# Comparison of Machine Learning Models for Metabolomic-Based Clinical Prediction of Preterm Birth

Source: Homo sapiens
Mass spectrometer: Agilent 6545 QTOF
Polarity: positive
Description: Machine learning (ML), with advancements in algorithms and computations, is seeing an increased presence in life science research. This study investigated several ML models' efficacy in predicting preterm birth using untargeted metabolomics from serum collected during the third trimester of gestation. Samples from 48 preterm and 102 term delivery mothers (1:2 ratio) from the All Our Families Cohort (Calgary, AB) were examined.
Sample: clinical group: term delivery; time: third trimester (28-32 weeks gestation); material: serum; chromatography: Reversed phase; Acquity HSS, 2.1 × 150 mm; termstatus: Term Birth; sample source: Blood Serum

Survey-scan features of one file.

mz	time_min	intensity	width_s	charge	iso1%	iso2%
423.197	5.73	9.8e2	3	-	-	-
267.155	5.73	7.6e2	11	-	-	-
123.056	5.73	7.3e2	3	-	-	-
333.143	5.74	5.0e3	3	1	18	-
312.216	5.74	2.5e3	3	1	21	-
176.070	5.74	1.1e3	4	-	-	-
232.093	5.75	8.3e2	4	-	-	-
130.065	5.75	8.9e2	3	-	-	-
253.140	5.76	1.5e3	5	-	-	-
365.119	5.76	1.1e3	4	-	-	-
245.174	5.77	8.2e2	3	-	-	-
355.125	5.78	1.2e3	4	-	-	-
241.140	5.78	1.1e3	12	-	-	-
224.126	5.78	8.0e2	4	-	-	-
397.146	5.78	5.0e3	5	1	15	-
183.078	5.78	4.4e3	3	1	10	-
98.984	5.78	1.7e3	4	-	-	-
311.109	5.78	1.2e3	5	-	-	-
273.166	5.78	9.0e2	4	-	-	-
310.200	5.78	8.5e2	5	-	-	-
301.118	5.78	6.5e2	3	-	-	-
195.099	5.79	4.1e3	4	1	14	-
210.112	5.79	2.0e3	3	-	-	-
164.083	5.79	7.9e2	3	-	-	-
537.323	5.79	3.9e3	7	-	-	-
246.094	5.79	1.2e3	4	-	-	-
463.249	5.79	8.5e2	10	-	-	-
309.226	5.79	8.2e2	7	-	-	-
174.091	5.80	7.5e2	6	-	-	-
343.135	5.80	3.4e3	3	1	14	-
301.161	5.80	1.9e3	11	-	-	-
257.098	5.80	9.6e2	18	-	-	-
238.141	5.81	3.0e3	3	-	-	-
327.176	5.81	7.0e2	5	-	-	-
309.130	5.81	2.5e3	4	-	-	-
200.127	5.82	1.8e3	3	-	-	-
287.145	5.83	2.8e3	9	-	-	-
251.088	5.83	1.3e3	11	-	-	-
207.098	5.83	3.9e3	9	1	13	-
249.109	5.83	2.9e3	5	1	15	-
359.007	5.83	1.4e3	4	-	-	-
300.215	5.83	9.8e2	3	-	-	-
538.326	5.83	8.6e2	8	-	-	-
274.140	5.83	6.7e2	4	-	-	-
206.114	5.84	1.1e3	4	-	-	-
269.099	5.84	3.2e3	5	1	17	-
155.038	5.84	9.7e2	4	-	-	-
112.990	5.84	9.4e2	4	-	-	-
507.275	5.84	8.5e2	9	-	-	-
86.517	5.84	7.5e2	4	-	-	-
99.080	5.85	4.8e3	4	-	-	-
311.145	5.85	3.4e3	3	1	13	-
188.000	5.85	2.1e3	4	-	-	-
235.092	5.85	2.1e3	5	1	15	-
161.064	5.85	1.8e3	5	-	-	-
247.085	5.85	1.5e3	3	-	-	-
219.098	5.85	1.2e3	7	-	-	-
281.097	5.85	1.2e3	5	-	-	-
290.044	5.85	9.0e2	5	-	-	-
229.076	5.85	8.0e2	4	-	-	-
343.066	5.85	7.5e2	4	-	-	-
156.050	5.85	6.5e2	4	-	-	-
205.083	5.85	4.6e3	4	1	13	-
172.028	5.85	3.8e3	5	-	-	-
292.069	5.85	3.7e3	5	-	-	-
482.189	5.85	2.4e3	3	1	18	-
291.119	5.85	1.8e3	3	-	-	-
191.128	5.85	1.3e3	4	-	-	-
136.056	5.85	1.2e3	5	-	-	-
434.158	5.85	1.2e3	3	-	-	-
202.112	5.85	1.1e3	3	2	28	-
405.205	5.85	9.6e2	3	-	-	-
218.086	5.85	8.7e2	3	-	-	-
291.050	5.85	7.3e2	3	-	-	-
240.092	5.85	7.0e2	11	-	-	-
71.085	5.86	2.1e3	5	-	-	-
212.097	5.86	9.2e2	3	-	-	-
375.234	5.86	3.2e3	8	1	18	-
295.114	5.86	1.6e3	4	-	-	-
156.068	5.86	7.5e2	4	-	-	-
313.124	5.86	7.3e2	4	-	-	-
581.349	5.87	2.6e3	7	1	27	-
203.066	5.87	1.5e3	4	-	-	-
351.135	5.87	6.9e2	5	-	-	-
194.088	5.88	8.2e2	3	-	-	-
167.070	5.88	7.4e2	5	-	-	-
329.192	5.88	1.7e3	6	1	21	-
241.104	5.89	1.6e3	5	-	-	-
367.134	5.89	9.2e2	4	-	-	-
239.125	5.89	5.1e3	6	1	13	-
265.103	5.89	8.9e2	5	-	-	-
259.151	5.90	2.9e3	3	1	15	-
305.134	5.91	8.7e2	5	-	-	-
299.145	5.92	1.3e3	5	-	-	-
229.141	5.94	3.7e3	4	1	12	-
355.125	5.94	1.4e3	3	-	-	-
551.301	5.94	6.4e2	10	-	-	-
222.146	5.94	8.0e2	4	-	-	-
343.172	5.95	9.0e2	7	-	-	-
148.075	5.95	8.6e2	4	-	-	-
149.060	5.95	4.8e3	3	1	12	-
179.104	5.95	3.2e3	3	1	10	-
105.033	5.95	1.6e3	4	-	-	-
625.375	5.95	1.6e3	7	1	31	-
260.101	5.95	6.4e2	3	-	-	-
211.095	5.96	1.7e3	5	-	-	-
279.156	5.96	1.1e3	13	-	-	-
251.161	5.96	7.0e2	3	-	-	-
152.016	5.97	1.7e3	3	-	-	-
289.140	5.97	1.4e3	3	-	-	-
327.176	5.97	1.1e3	4	-	-	-
139.111	5.99	1.1e3	4	-	-	-
157.122	5.99	7.1e2	3	-	-	-
195.098	5.99	3.2e3	4	1	10	-
333.143	6.00	3.9e3	3	1	19	-
144.138	6.00	9.2e2	4	-	-	-
326.192	6.00	8.2e2	4	-	-	-
126.549	6.00	7.2e2	7	-	-	-
348.140	6.00	6.4e2	4	-	-	-
262.141	6.00	1.1e3	4	-	-	-
231.098	6.00	6.7e2	7	-	-	-
243.156	6.01	2.0e3	6	-	-	-
217.081	6.01	8.5e2	13	-	-	-
318.130	6.02	1.0e3	4	-	-	-
346.196	6.02	9.6e2	6	-	-	-
209.078	6.02	7.6e2	4	-	-	-
125.541	6.02	6.8e2	4	-	-	-
295.150	6.02	2.4e3	5	1	18	-
283.114	6.02	1.5e3	5	-	-	-
669.401	6.03	8.6e2	7	-	-	-
149.023	6.05	1.5e3	3	-	-	-
464.289	6.05	1.2e3	9	-	-	-
271.151	6.05	2.3e3	7	-	-	-
181.122	6.06	1.7e3	4	-	-	-
295.189	6.06	6.3e2	4	-	-	-
341.155	6.07	1.1e3	7	-	-	-
235.130	6.08	3.2e3	6	-	-	-
352.172	6.08	2.1e3	3	1	19	-
247.153	6.08	1.3e3	5	-	-	-
368.208	6.08	9.5e2	7	-	-	-
167.106	6.08	7.7e2	4	-	-	-
111.080	6.08	1.5e3	4	-	-	-
223.093	6.08	1.5e3	5	-	-	-
261.108	6.08	1.3e3	6	-	-	-
285.100	6.08	7.0e2	4	-	-	-
163.567	6.09	1.7e3	5	-	-	-
317.192	6.10	1.3e3	3	-	-	-
387.197	6.10	8.0e2	6	-	-	-
291.117	6.10	1.8e3	8	1	17	-
143.054	6.10	1.1e3	5	-	-	-
315.155	6.11	1.7e3	5	-	-	-
337.124	6.11	1.0e3	5	-	-	-
172.133	6.12	2.0e3	3	-	-	-
370.154	6.12	8.1e2	7	-	-	-
236.129	6.12	6.8e2	6	-	-	-
271.150	6.13	2.3e3	4	-	-	-
390.221	6.13	8.0e2	7	2	45	-
233.114	6.13	2.0e3	17	-	-	-
255.120	6.14	1.6e3	4	-	-	-
253.140	6.14	1.4e3	9	-	-	-
192.100	6.15	8.8e2	4	-	-	-
339.176	6.15	1.4e3	6	1	18	-
263.124	6.15	1.2e3	8	-	-	-
287.182	6.16	2.0e3	7	1	16	-
185.116	6.16	1.1e3	4	-	-	-
141.554	6.16	1.3e3	4	-	-	-
295.114	6.16	8.3e2	8	-	-	-
164.107	6.17	1.5e3	4	-	-	-
301.161	6.18	8.5e2	7	-	-	-
285.094	6.18	4.3e3	3	-	-	-
208.094	6.19	4.4e3	3	1	9	-
347.159	6.19	9.5e2	4	-	-	-
125.096	6.19	7.6e2	5	-	-	-
412.234	6.19	7.0e2	6	-	-	-
232.989	6.20	1.2e3	3	-	-	-
254.971	6.20	1.1e3	3	-	-	-
171.101	6.20	6.3e2	5	-	-	-
211.094	6.20	2.5e3	3	-	-	-
147.080	6.20	8.1e2	5	-	-	-
256.968	6.20	7.6e2	4	-	-	-
265.140	6.21	2.3e3	9	-	-	-
233.076	6.21	1.4e3	5	-	-	-
134.546	6.21	9.4e2	4	-	-	-
227.059	6.21	7.2e2	3	-	-	-
234.986	6.21	6.5e2	4	-	-	-
325.161	6.21	7.5e2	11	-	-	-
318.130	6.22	1.5e3	3	-	-	-
312.178	6.22	9.5e2	4	-	-	-
361.218	6.23	7.7e2	3	-	-	-
302.231	6.24	2.0e3	3	1	17	-
200.164	6.24	7.3e2	4	-	-	-
236.128	6.24	6.9e2	4	-	-	-
477.265	6.24	6.5e2	10	-	-	-
595.364	6.25	3.8e3	8	1	24	-
305.134	6.26	1.7e3	5	-	-	-
241.140	6.26	8.0e2	9	-	-	-
341.192	6.27	7.6e2	4	-	-	-
180.048	6.27	2.3e3	3	-	-	-
260.125	6.27	1.5e3	4	-	-	-
521.291	6.27	6.6e2	9	-	-	-
